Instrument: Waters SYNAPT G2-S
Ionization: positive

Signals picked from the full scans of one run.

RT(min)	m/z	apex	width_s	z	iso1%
0.38	166.9596	5.4e2	28	-	-
0.43	234.9429	3.6e2	23	-	-
0.43	125.9877	3.0e2	23	-	-
0.43	260.8851	1.9e2	23	-	-
0.77	102.0916	2.2e3	12	-	-
0.85	195.0037	1.6e3	42	-	-
0.85	238.9541	7.1e2	32	-	-
0.91	161.0936	8.9e2	24	-	-
0.91	267.1335	6.7e2	40	-	-
0.99	191.0392	2.1e3	20	-	-
0.99	173.9610	1.8e3	20	-	-
0.99	131.9300	1.7e3	15	-	-
0.99	200.0447	1.7e3	20	-	-
0.99	126.9481	1.2e3	40	-	-
0.99	197.9609	1.2e3	25	-	-
0.99	158.9969	1.0e3	40	-	-
0.99	163.9689	8.7e2	20	-	-
0.99	199.9769	6.6e2	24	-	-
0.99	324.0128	6.6e2	25	-	-
0.99	110.0115	6.5e2	49	-	-
0.99	169.9664	5.6e2	48	-	-
1.05	113.9403	2.3e3	17	-	-
1.05	275.5674	2.2e3	25	-	-
1.05	201.0069	1.9e3	20	-	-
1.05	174.9921	1.9e3	20	-	-
1.05	100.9912	1.8e3	15	-	-
1.05	249.9786	1.8e3	25	-	-
1.05	666.0663	1.6e3	20	-	-
1.05	409.0842	1.5e3	17	-	-
1.05	295.0652	1.5e3	17	-	-
1.05	269.5677	1.4e3	20	-	-
1.05	157.9662	1.3e3	28	-	-
1.05	143.9506	1.2e3	20	-	-
1.05	189.0071	9.8e2	17	-	-
1.05	231.0431	9.6e2	32	-	-
1.05	167.9744	9.3e2	37	-	-
1.05	119.0179	8.4e2	24	-	-
1.05	135.0033	7.9e2	15	-	-
1.05	177.0338	6.6e2	15	-	-
1.05	257.0763	6.6e2	28	-	-
